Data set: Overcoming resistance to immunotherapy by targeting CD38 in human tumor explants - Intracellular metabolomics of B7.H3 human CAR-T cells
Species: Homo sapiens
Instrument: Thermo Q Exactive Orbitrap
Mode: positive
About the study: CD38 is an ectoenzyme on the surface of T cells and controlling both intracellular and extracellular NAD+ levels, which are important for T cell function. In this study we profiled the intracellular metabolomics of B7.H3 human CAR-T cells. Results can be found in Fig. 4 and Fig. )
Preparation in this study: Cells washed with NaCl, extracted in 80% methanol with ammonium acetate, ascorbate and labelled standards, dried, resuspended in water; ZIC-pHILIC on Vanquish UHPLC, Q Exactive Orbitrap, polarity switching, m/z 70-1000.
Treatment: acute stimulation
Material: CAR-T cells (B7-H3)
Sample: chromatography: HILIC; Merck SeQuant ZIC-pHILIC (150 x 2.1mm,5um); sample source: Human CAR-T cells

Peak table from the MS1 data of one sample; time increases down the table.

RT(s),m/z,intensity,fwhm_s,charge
531,628.111,9.7e5,5,-
531,104.078,9.7e5,10,-
531,447.051,9.6e5,5,-
531,104.102,9.2e5,9,-
531,117.082,8.2e5,6,-
531,117.076,8.1e5,10,-
531,430.176,7.8e5,5,-
531,207.098,4.9e5,13,-
531,457.139,4.5e5,6,-
531,157.074,4.4e5,6,-
532,261.605,2.4e6,6,-
532,344.073,1.7e6,6,-
532,384.066,1.1e6,7,-
532,412.117,1.0e6,5,-
532,146.165,1.0e6,9,-
532,304.587,9.6e5,6,-
532,536.118,9.4e5,10,-
532,387.084,7.7e5,7,-
532,185.102,7.5e5,9,-
532,71.073,7.5e5,13,-
532,240.100,7.1e5,15,-
532,266.096,6.0e5,6,-
532,132.070,5.8e5,13,-
532,71.072,4.6e5,10,-
532,198.088,4.5e5,9,-
532,294.109,4.1e5,15,-
532,91.735,2.9e5,15,-
533,227.066,1.9e6,20,-
533,133.074,1.7e6,10,-
533,469.198,6.1e5,6,-
535,296.066,2.4e6,9,-
535,389.180,1.9e6,9,-
535,258.153,1.3e6,15,-
535,537.195,8.3e5,6,-
535,269.095,7.6e5,6,-
535,166.063,4.9e5,10,-
535,167.045,4.4e5,10,-
535,100.112,3.2e5,21,-
536,257.997,2.3e6,7,-
536,258.132,2.2e6,13,-
536,114.066,1.6e6,15,-
536,258.084,1.6e6,9,-
536,182.085,1.3e6,7,-
536,468.122,7.4e5,8,-
536,258.141,7.0e5,11,-
536,166.027,4.5e5,13,-
536,243.184,3.5e5,14,-
537,86.096,1.9e6,14,-
537,105.104,1.4e6,14,-
537,258.224,1.2e6,9,-
537,135.096,1.0e6,13,-
537,431.148,8.5e5,11,-
537,221.019,7.7e5,8,-
537,290.135,6.2e5,13,-
537,440.130,3.7e5,8,-
538,296.098,1.8e6,16,-
538,258.144,7.7e5,13,-
538,104.095,6.1e5,13,-
538,454.126,5.7e5,5,-
538,104.119,5.4e5,5,-
539,86.060,1.8e6,17,-
539,114.055,9.5e5,13,-
539,217.082,5.8e5,13,-
539,278.141,4.4e5,9,-
539,392.288,3.5e5,8,-
540,258.217,9.7e5,7,-
540,399.049,4.8e5,9,-
542,212.103,1.8e6,15,-
542,104.104,1.7e6,8,-
542,303.082,8.9e5,13,-
542,118.066,7.9e5,15,-
542,293.011,7.6e5,13,-
542,256.104,3.8e5,11,-
542,377.086,3.7e5,7,-
542,363.071,3.1e5,5,-
542,169.145,2.6e5,12,-
543,309.129,2.0e6,10,-
543,237.108,1.8e6,11,1
543,217.130,1.7e6,11,-
543,430.109,9.8e5,12,-
543,288.056,7.3e5,13,-
543,318.079,7.0e5,14,-
543,386.120,5.2e5,16,-
543,141.066,4.9e5,33,-
543,358.115,4.8e5,7,-
543,259.092,4.1e5,27,-
543,170.093,3.6e5,16,-
543,385.053,2.6e5,6,-
543,172.108,2.4e5,10,-
543,157.097,2.4e5,14,-
544,247.093,1.4e6,10,-
544,122.071,1.0e6,29,-
544,345.057,8.4e5,15,-
544,405.210,5.7e5,14,-
544,404.130,5.0e5,12,-
544,314.993,4.2e5,7,-
544,226.993,3.7e5,9,-
544,291.119,3.3e5,8,-
544,186.088,3.1e5,12,-
544,152.082,2.4e5,16,-
545,229.130,1.9e6,12,-
545,194.103,1.6e6,12,-
545,119.045,7.9e5,9,-
545,201.087,4.3e5,50,-
545,346.124,4.1e5,7,-
545,278.087,2.9e5,13,-
545,248.077,2.9e5,14,-
545,367.039,2.6e5,7,-
546,176.092,1.8e6,16,-
546,173.056,1.1e6,20,-
546,188.103,8.2e5,10,-
546,357.141,5.2e5,17,-
546,162.076,4.1e5,15,-
546,192.087,3.7e5,9,-
547,155.045,1.3e6,10,-
547,140.082,8.6e5,29,-
547,194.118,7.0e5,476,-
547,297.057,6.3e5,10,-
547,280.102,3.5e5,15,-
547,301.114,3.0e5,10,-
547,146.081,2.9e5,199,-
547,306.030,2.6e5,8,-
547,214.071,2.5e5,14,-
548,201.135,1.8e6,12,-
548,190.108,1.4e6,51,1
548,179.082,7.6e5,51,-
548,203.053,5.7e5,7,-
548,144.048,4.1e5,25,-
548,302.071,4.0e5,10,-
548,115.076,3.9e5,10,-
548,261.121,3.1e5,7,-
548,214.032,2.8e5,6,-
548,244.082,2.7e5,13,-
550,323.095,2.2e6,12,-
550,95.061,2.1e6,7,-
550,211.119,8.7e5,38,-
550,435.159,7.2e5,9,-
550,242.284,5.4e5,6,-
550,216.098,3.9e5,23,-
550,218.114,3.1e5,13,-
550,177.087,2.6e5,9,-
550,223.072,2.5e5,14,-
550,171.149,2.4e5,46,-
551,345.077,6.1e5,12,-
551,307.027,6.0e5,10,-
551,109.101,4.7e5,59,-
551,224.082,4.2e5,12,-
551,316.114,3.7e5,20,-
551,233.113,2.9e5,13,-
552,229.118,1.8e6,13,1
552,220.075,6.2e5,10,-
552,426.048,5.0e5,10,-
552,385.136,4.8e5,15,-
552,248.035,4.6e5,9,-
552,370.053,3.9e5,9,-
552,174.040,3.3e5,44,-
552,189.124,3.1e5,14,-
552,559.158,3.0e5,10,-
552,121.069,2.6e5,20,-
552,331.161,2.6e5,25,-
553,147.070,1.1e6,5,-
553,130.044,9.2e5,10,-
553,128.954,4.4e5,24,-
553,90.091,4.4e5,27,-
553,266.161,3.5e5,25,-
553,174.088,2.5e5,12,-
553,147.089,2.4e5,17,-
554,111.055,5.8e5,57,-
554,74.060,3.9e5,19,-
555,191.041,7.3e5,8,-
555,151.048,6.7e5,9,-
555,168.113,6.1e5,27,-
555,152.032,3.7e5,10,-
557,332.562,2.1e6,12,-
557,86.097,2.1e6,20,-
557,185.033,4.8e5,7,-
557,333.064,4.2e5,14,-
557,225.054,4.1e5,9,-
557,686.097,3.4e5,8,-
557,112.039,2.8e5,15,-
557,316.055,2.5e5,5,-
558,148.074,2.2e6,13,-
558,110.027,2.2e6,10,-
558,209.077,9.9e5,12,-
558,353.082,8.0e5,15,-
558,542.069,4.5e5,12,-
558,315.154,4.4e5,12,-
558,358.165,3.5e5,8,-
558,185.960,2.4e5,20,-
559,232.082,1.0e6,13,-
560,207.124,3.2e5,25,-
560,316.983,3.0e5,17,-
560,198.088,2.9e5,22,-
561,169.986,1.8e6,21,-
561,153.066,8.1e5,20,-
561,136.062,7.2e5,24,-
561,420.016,5.3e5,14,-
561,147.125,4.9e5,12,-
561,250.105,4.3e5,16,-
561,314.135,3.8e5,30,-
561,147.067,3.7e5,10,-
561,291.082,3.6e5,18,-
561,183.077,3.0e5,50,-
561,173.092,3.0e5,38,-
561,795.058,3.0e5,7,-
561,182.093,2.7e5,24,-
562,130.090,4.3e5,13,-
562,525.045,2.9e5,8,-
562,127.019,2.5e5,15,-
563,251.037,2.2e6,9,-
563,501.067,7.0e5,8,-
563,143.049,7.0e5,12,-
563,157.061,5.0e5,17,-
563,626.081,3.8e5,7,-
563,403.146,3.4e5,14,-
563,253.032,2.5e5,9,-
565,148.004,2.4e6,15,-
565,167.049,2.3e6,12,-
565,398.033,1.3e6,12,-
565,523.049,1.2e6,10,-
565,773.077,1.1e6,8,1
565,108.012,6.1e5,12,-
565,127.022,5.2e5,12,-
565,376.052,3.3e5,9,-
565,121.076,2.5e5,25,-
566,156.113,4.7e5,30,-
566,212.104,4.5e5,5,-
566,273.019,4.3e5,10,-
567,116.034,1.2e6,10,-
567,136.087,9.7e5,30,1
567,346.125,8.4e5,13,1
567,232.101,5.5e5,42,-
567,263.003,4.0e5,10,-
567,548.127,3.8e5,12,-
567,73.076,3.3e5,8,-
567,200.103,2.8e5,37,-
567,360.140,2.6e5,22,-
568,155.043,1.7e6,10,-
568,87.055,1.2e6,10,-
568,268.103,9.4e5,13,-
568,473.121,6.2e5,12,-
568,298.040,5.9e5,12,-
568,254.114,5.5e5,54,-
568,202.083,4.6e5,10,-
568,457.158,3.6e5,15,-
568,88.039,2.9e5,9,-
568,361.057,2.8e5,8,-
568,177.040,2.7e5,8,-
568,212.085,2.5e5,39,-
568,237.196,2.4e5,136,-
568,226.180,2.4e5,47,-
568,199.072,2.4e5,35,-
569,250.092,8.9e5,30,-
569,461.067,2.6e5,9,-
569,172.061,2.5e5,20,-
570,445.094,1.2e6,12,1
570,442.090,2.7e5,10,-
572,285.069,1.5e6,12,-
572,275.107,6.5e5,21,-
572,221.003,5.3e5,13,-
572,227.066,3.2e5,14,-
572,367.061,2.9e5,8,-
572,302.995,2.6e5,12,-
572,173.137,2.5e5,50,-
572,219.996,2.4e5,9,-
573,100.087,1.5e6,22,-
573,177.087,3.8e5,27,-
573,342.103,3.5e5,16,-
573,190.071,3.5e5,13,-
573,100.076,3.5e5,13,-
573,261.121,2.5e5,22,-
574,237.108,7.2e5,15,-
575,213.087,1.0e6,22,-
575,128.071,5.8e5,12,-
575,101.060,3.9e5,8,-
576,246.109,2.1e6,15,1
576,227.114,2.0e6,12,1
576,245.077,1.6e6,17,-
576,303.082,1.4e6,12,1
576,203.114,1.1e6,12,-
576,293.098,6.9e5,19,-
576,267.098,3.6e5,10,-
576,89.071,3.4e5,52,-
576,202.119,3.0e5,45,-
576,206.114,2.9e5,15,-
576,210.088,2.8e5,24,-
577,339.104,1.5e6,16,1
577,213.048,1.1e6,12,-
577,325.064,6.2e5,9,-
577,361.086,3.8e5,17,-
578,128.954,5.0e5,23,-
578,229.082,4.0e5,23,-
580,180.087,1.3e6,21,1
580,295.114,9.2e5,22,-
580,144.066,9.0e5,15,-
580,188.056,6.1e5,12,-
580,236.124,2.4e5,23,-
581,333.077,9.9e5,12,-
581,200.056,6.0e5,13,-
581,465.170,5.7e5,10,-
581,217.082,5.6e5,23,-
581,269.077,4.0e5,12,-
581,425.045,3.4e5,13,-
581,305.098,3.0e5,25,-
581,203.067,2.8e5,12,-
582,139.050,9.5e5,12,-
582,199.144,7.2e5,13,-
582,179.049,3.8e5,12,-
582,233.059,3.0e5,8,-
582,204.098,2.4e5,14,-
582,229.022,2.4e5,14,-
583,150.076,8.6e5,9,-
583,384.115,5.7e5,9,-
584,76.039,1.6e6,10,-
584,133.105,1.1e6,82,-
584,252.108,1.1e6,7,-
584,254.125,7.4e5,24,-
584,118.061,7.1e5,8,-
584,118.065,6.3e5,80,-
584,79.043,6.2e5,10,-
584,115.076,4.5e5,106,-
584,175.072,3.4e5,8,-
584,178.123,2.9e5,118,-
584,92.047,2.6e5,7,-
585,315.154,1.2e6,10,-
585,167.082,9.3e5,49,-
585,403.146,5.4e5,9,-
585,364.124,5.0e5,20,-
585,346.047,4.7e5,13,-
585,320.037,3.9e5,10,-
585,322.077,2.6e5,17,-
587,238.045,2.0e6,9,-
587,242.077,1.8e6,10,-
587,194.085,9.5e5,141,-
587,198.053,8.9e5,9,-
587,148.053,7.9e5,14,-
587,250.051,5.8e5,9,-
587,343.190,3.9e5,25,-
587,212.085,3.1e5,10,-
587,291.119,2.4e5,10,-
588,156.042,1.4e6,5,-
588,260.027,5.3e5,10,-
588,247.140,5.1e5,12,-
588,112.112,4.3e5,91,-
588,298.097,3.8e5,14,-
588,195.003,3.5e5,8,-
588,361.124,3.2e5,17,-
588,168.069,3.0e5,30,-
589,227.103,1.1e6,23,-
589,184.058,7.4e5,13,-
589,107.066,6.7e5,9,-
589,184.092,6.5e5,15,-
589,399.130,5.0e5,7,-
589,130.054,3.2e5,12,-
589,317.083,2.4e5,9,-
590,89.055,6.3e5,13,-
590,184.100,5.9e5,16,-
590,177.090,3.1e5,12,-
590,340.114,2.7e5,34,-
590,85.029,2.5e5,14,-
591,149.058,8.1e5,13,-
591,244.129,7.3e5,22,-
591,166.027,5.7e5,12,-
591,131.034,5.2e5,13,-
591,353.108,4.4e5,9,-
591,226.038,3.5e5,17,-
591,421.111,3.4e5,7,-
592,171.077,2.3e6,14,-
592,340.028,2.3e6,20,1
592,156.042,2.2e6,9,-
592,192.025,1.5e6,13,-
592,222.029,1.5e6,10,-
592,98.984,1.2e6,13,-
592,153.071,8.4e5,12,-
592,202.978,2.9e5,14,-
592,250.119,2.6e5,49,-
594,257.077,1.4e6,24,1
594,148.056,1.1e6,9,-
594,395.161,9.1e5,14,-
594,263.050,8.9e5,15,-
594,329.062,8.5e5,20,-
594,284.033,8.3e5,12,-
594,427.106,6.8e5,9,-
594,366.025,4.9e5,12,-
594,130.055,4.8e5,10,-
594,389.122,3.6e5,6,-
594,412.113,3.3e5,8,-
594,399.075,3.1e5,8,-
594,148.014,2.8e5,10,-
594,585.197,2.6e5,17,-
594,409.193,2.4e5,17,-
595,159.077,2.4e6,15,1
595,124.087,1.8e6,178,-
595,184.138,1.1e6,13,-
595,375.091,5.3e5,10,-
595,284.135,2.7e5,9,-
596,107.066,5.4e5,5,-
596,116.071,3.3e5,13,-
596,318.177,3.2e5,10,-
596,177.106,2.8e5,12,-
